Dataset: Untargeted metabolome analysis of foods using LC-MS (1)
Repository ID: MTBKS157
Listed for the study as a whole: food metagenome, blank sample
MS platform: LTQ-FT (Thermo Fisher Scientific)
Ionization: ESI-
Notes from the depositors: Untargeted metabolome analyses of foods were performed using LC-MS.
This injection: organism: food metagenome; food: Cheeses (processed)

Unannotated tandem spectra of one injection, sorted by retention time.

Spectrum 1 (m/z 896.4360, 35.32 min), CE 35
|Mass|I (%)|
|---|---|
|751.562|7|
|764.479|8|
|781.480|18|
|782.482|7|
|830.468|5|
|848.481|31|
|849.503|18|
|860.486|14|
|861.463|10|
|866.538|25|
|867.566|10|
|878.485|100|
|879.462|66|
|880.386|11|

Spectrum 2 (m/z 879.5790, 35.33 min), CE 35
|Mass|I (%)|
|---|---|
|467.401|5|
|492.409|6|
|509.428|48|
|542.528|8|
|622.545|4|
|638.609|6|
|655.615|23|
|733.615|7|
|837.596|66|
|862.554|100|
|863.579|5|

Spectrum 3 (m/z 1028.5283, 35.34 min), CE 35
|Mass|I (%)|
|---|---|
|913.607|6|
|949.583|7|
|966.503|13|
|992.576|9|
|993.508|33|
|1010.513|100|
|1011.431|10|

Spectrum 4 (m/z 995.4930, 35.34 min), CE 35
|Mass|I (%)|
|---|---|
|951.509|100|
|977.519|9|

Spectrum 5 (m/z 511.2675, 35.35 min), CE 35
|Mass|I (%)|
|---|---|
|205.191|9|
|233.080|4|
|261.149|100|
|266.161|5|
|467.369|6|

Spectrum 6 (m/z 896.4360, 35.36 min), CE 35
|Mass|I (%)|
|---|---|
|751.524|6|
|764.509|7|
|781.535|18|
|782.526|7|
|830.533|5|
|848.509|29|
|849.517|17|
|860.486|14|
|861.502|11|
|866.518|25|
|867.512|10|
|878.525|100|
|879.445|69|
|880.485|11|

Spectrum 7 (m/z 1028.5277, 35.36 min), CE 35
|Mass|I (%)|
|---|---|
|913.536|7|
|949.583|7|
|966.529|14|
|975.451|7|
|992.473|8|
|993.602|34|
|1010.543|100|
|1011.550|8|

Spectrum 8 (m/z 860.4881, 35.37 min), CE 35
|Mass|I (%)|
|---|---|
|759.527|11|
|798.587|4|
|816.513|100|

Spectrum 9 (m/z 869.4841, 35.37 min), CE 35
|Mass|I (%)|
|---|---|
|496.402|7|
|497.389|9|
|583.468|6|
|624.476|34|
|625.477|100|
|626.414|24|
|643.486|12|
|714.482|14|
|715.555|5|
|827.904|5|
|828.584|20|
|829.621|10|
|852.504|17|
|853.465|32|
|854.636|10|

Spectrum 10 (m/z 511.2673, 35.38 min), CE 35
|Mass|I (%)|
|---|---|
|205.191|8|
|249.076|4|
|261.132|100|
|266.147|8|
|467.367|7|

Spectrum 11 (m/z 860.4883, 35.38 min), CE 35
|Mass|I (%)|
|---|---|
|517.408|4|
|759.568|10|
|816.511|100|
|842.443|4|

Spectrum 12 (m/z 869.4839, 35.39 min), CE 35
|Mass|I (%)|
|---|---|
|496.430|6|
|497.416|9|
|583.509|6|
|624.474|35|
|625.465|100|
|626.431|18|
|642.501|5|
|643.476|11|
|714.487|13|
|828.501|24|
|829.591|6|
|852.501|16|
|853.464|36|
|854.632|8|

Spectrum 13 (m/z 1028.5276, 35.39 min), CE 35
|Mass|I (%)|
|---|---|
|913.606|8|
|931.371|4|
|948.467|5|
|949.531|8|
|966.540|14|
|975.438|6|
|992.602|9|
|993.526|35|
|1010.527|100|
|1011.543|9|

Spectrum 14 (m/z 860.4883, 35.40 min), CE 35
|Mass|I (%)|
|---|---|
|759.534|10|
|760.635|4|
|798.540|4|
|816.515|100|
|817.549|42|

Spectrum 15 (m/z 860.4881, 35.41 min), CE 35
|Mass|I (%)|
|---|---|
|517.460|4|
|759.529|10|
|816.510|100|

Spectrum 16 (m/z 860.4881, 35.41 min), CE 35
|Mass|I (%)|
|---|---|
|759.520|10|
|760.630|5|
|816.509|100|
|817.538|44|
|842.466|4|

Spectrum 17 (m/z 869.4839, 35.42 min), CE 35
|Mass|I (%)|
|---|---|
|496.389|7|
|497.437|9|
|583.500|5|
|624.547|48|
|625.461|100|
|626.455|21|
|642.508|5|
|643.477|14|
|713.491|4|
|714.470|11|
|828.520|25|
|829.629|5|
|835.492|4|
|852.529|19|
|853.511|36|
|854.652|9|

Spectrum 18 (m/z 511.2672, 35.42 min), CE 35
|Mass|I (%)|
|---|---|
|205.130|8|
|261.188|100|
|262.180|14|
|266.112|6|
|467.379|6|

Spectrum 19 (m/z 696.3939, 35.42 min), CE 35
|Mass|I (%)|
|---|---|
|608.471|21|
|652.403|100|

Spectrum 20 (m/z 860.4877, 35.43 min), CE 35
|Mass|I (%)|
|---|---|
|517.352|4|
|759.527|12|
|760.613|4|
|798.560|4|
|816.519|100|
|817.511|44|
|842.518|4|

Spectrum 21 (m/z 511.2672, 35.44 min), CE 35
|Mass|I (%)|
|---|---|
|205.173|7|
|249.232|4|
|261.165|100|
|262.137|15|
|266.141|5|
|467.380|6|

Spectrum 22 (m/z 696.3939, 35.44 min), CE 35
|Mass|I (%)|
|---|---|
|608.493|21|
|652.420|100|

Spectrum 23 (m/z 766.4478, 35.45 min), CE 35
|Mass|I (%)|
|---|---|
|547.458|23|
|622.426|14|
|643.509|5|
|652.512|32|
|661.421|22|
|668.376|10|
|679.481|56|
|718.565|6|
|719.587|16|
|736.467|100|
|748.454|25|
|749.540|55|

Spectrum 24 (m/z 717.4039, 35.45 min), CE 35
|Mass|I (%)|
|---|---|
|457.177|4|
|593.240|10|
|637.351|6|
|667.992|8|
|669.051|4|
|672.461|11|
|673.378|9|
|674.632|13|
|686.617|6|
|698.582|13|
|699.402|100|
|700.320|6|

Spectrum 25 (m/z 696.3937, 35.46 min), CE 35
|Mass|I (%)|
|---|---|
|608.469|21|
|652.422|100|

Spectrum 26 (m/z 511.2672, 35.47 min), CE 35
|Mass|I (%)|
|---|---|
|205.136|8|
|249.091|4|
|261.136|100|
|262.198|19|
|266.182|6|
|467.354|6|
|493.342|4|

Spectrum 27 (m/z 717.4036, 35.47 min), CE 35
|Mass|I (%)|
|---|---|
|627.345|4|
|637.338|5|
|668.019|5|
|672.501|7|
|673.407|5|
|674.488|4|
|686.248|4|
|699.334|100|

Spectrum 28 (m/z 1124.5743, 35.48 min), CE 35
|Mass|I (%)|
|---|---|
|719.504|4|
|979.028|6|
|1088.509|8|
|1106.506|100|

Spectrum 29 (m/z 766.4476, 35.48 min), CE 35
|Mass|I (%)|
|---|---|
|547.399|18|
|590.564|4|
|622.536|15|
|643.450|8|
|652.560|37|
|661.450|23|
|662.504|6|
|668.371|10|
|679.499|62|
|718.645|5|
|719.529|14|
|722.459|4|
|736.507|100|
|748.492|31|
|749.479|62|

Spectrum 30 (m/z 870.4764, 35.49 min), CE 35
|Mass|I (%)|
|---|---|
|468.384|5|
|496.419|11|
|582.443|7|
|624.415|100|
|625.446|33|
|642.425|11|
|713.473|13|
|714.495|4|
|827.479|22|
|828.564|8|
|851.499|12|
|852.516|28|
|853.551|9|

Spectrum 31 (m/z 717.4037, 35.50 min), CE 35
|Mass|I (%)|
|---|---|
|457.269|8|
|667.786|5|
|672.573|5|
|699.339|100|

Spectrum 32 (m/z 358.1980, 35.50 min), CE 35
|Mass|I (%)|
|---|---|
|130.082|4|
|166.096|7|
|209.141|8|
|227.132|11|
|340.310|100|
|341.272|19|

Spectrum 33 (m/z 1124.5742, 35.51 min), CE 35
|Mass|I (%)|
|---|---|
|979.093|4|
|1088.535|9|
|1106.499|100|

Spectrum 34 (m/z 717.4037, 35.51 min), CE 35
|Mass|I (%)|
|---|---|
|277.243|6|
|617.633|5|
|637.300|5|
|674.551|100|
|699.410|62|
|700.415|45|

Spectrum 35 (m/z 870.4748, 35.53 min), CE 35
|Mass|I (%)|
|---|---|
|468.395|4|
|496.380|12|
|582.410|7|
|583.504|4|
|624.419|100|
|625.459|29|
|642.444|9|
|713.411|12|
|827.492|19|
|828.516|8|
|851.489|12|
|852.512|27|
|853.471|12|

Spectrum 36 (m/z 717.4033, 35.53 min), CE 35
|Mass|I (%)|
|---|---|
|674.541|100|
|699.410|77|
|700.367|55|

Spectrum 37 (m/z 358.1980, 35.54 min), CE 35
|Mass|I (%)|
|---|---|
|130.059|4|
|166.091|7|
|209.184|9|
|227.146|11|
|340.247|100|
|341.223|19|

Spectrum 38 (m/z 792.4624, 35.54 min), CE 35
|Mass|I (%)|
|---|---|
|340.272|11|
|358.339|100|
|382.349|7|
|433.411|37|
|574.390|8|
|604.418|4|
|618.404|10|
|639.493|13|
|659.666|6|
|675.562|11|
|677.435|10|
|718.877|10|
|719.539|8|
|730.246|6|
|731.550|9|
|743.253|9|
|748.566|22|
|750.622|4|
|757.391|5|
|774.539|22|
|775.484|44|
|776.422|11|

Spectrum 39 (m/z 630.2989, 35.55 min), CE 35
|Mass|I (%)|
|---|---|
|241.141|55|
|258.177|6|
|370.285|39|
|388.323|5|
|439.318|6|
|483.368|31|
|501.348|100|
|594.395|9|
|612.326|99|

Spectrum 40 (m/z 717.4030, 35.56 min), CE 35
|Mass|I (%)|
|---|---|
|277.210|11|
|617.512|4|
|674.549|100|
|699.404|49|
|700.379|35|

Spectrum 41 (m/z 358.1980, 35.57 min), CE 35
|Mass|I (%)|
|---|---|
|130.095|4|
|166.066|7|
|209.149|8|
|227.131|10|
|340.278|100|
|341.278|22|

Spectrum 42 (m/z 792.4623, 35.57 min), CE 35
|Mass|I (%)|
|---|---|
|358.242|100|
|433.350|29|
|731.345|5|
|748.606|4|
|775.561|9|

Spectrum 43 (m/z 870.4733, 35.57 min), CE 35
|Mass|I (%)|
|---|---|
|468.362|6|
|496.384|12|
|513.548|5|
|582.401|9|
|624.410|100|
|625.507|37|
|642.479|14|
|643.521|5|
|713.470|14|
|714.562|5|
|827.484|20|
|828.606|10|
|834.437|5|
|851.804|20|
|852.535|29|
|853.556|15|

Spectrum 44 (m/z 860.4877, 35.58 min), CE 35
|Mass|I (%)|
|---|---|
|760.539|10|
|799.555|4|
|817.502|100|
|818.521|32|
|843.525|4|

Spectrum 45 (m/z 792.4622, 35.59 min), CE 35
|Mass|I (%)|
|---|---|
|358.421|100|
|398.650|5|
|433.355|15|
|467.318|4|
|532.524|20|
|562.231|9|
|571.377|10|
|639.380|13|
|650.067|5|
|658.087|7|
|675.440|47|
|689.548|5|
|694.608|34|
|702.650|9|
|718.858|10|
|719.564|6|
|748.303|30|
|750.141|5|
|757.480|38|
|774.265|22|
|775.488|94|

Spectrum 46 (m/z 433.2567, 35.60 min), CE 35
|Mass|I (%)|
|---|---|
|163.981|29|
|226.059|12|
|251.226|7|
|268.225|15|
|285.283|4|
|347.291|15|
|389.416|10|
|391.348|19|
|416.261|100|

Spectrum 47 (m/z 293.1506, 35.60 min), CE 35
|Mass|I (%)|
|---|---|
|107.035|24|
|130.048|76|
|141.083|26|
|143.106|6|
|187.165|100|
|232.102|13|
|249.184|33|

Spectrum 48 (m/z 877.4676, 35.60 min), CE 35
|Mass|I (%)|
|---|---|
|606.266|4|
|625.671|4|
|725.032|6|
|738.969|5|
|747.521|9|
|762.545|7|
|779.544|8|
|797.579|9|
|810.632|16|
|811.503|21|
|815.685|12|
|819.359|8|
|820.197|4|
|829.070|8|
|831.727|4|
|833.438|55|
|846.604|23|
|850.735|11|
|859.182|100|
|860.150|84|
|862.642|5|

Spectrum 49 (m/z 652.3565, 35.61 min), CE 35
|Mass|I (%)|
|---|---|
|551.466|7|
|608.406|100|

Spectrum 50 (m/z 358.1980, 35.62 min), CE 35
|Mass|I (%)|
|---|---|
|166.001|7|
|209.042|8|
|227.118|11|
|340.262|100|

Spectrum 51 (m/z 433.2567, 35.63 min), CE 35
|Mass|I (%)|
|---|---|
|147.075|4|
|164.014|28|
|226.258|10|
|251.181|9|
|268.204|18|
|285.185|4|
|347.319|18|
|389.364|10|
|391.307|22|
|416.264|100|
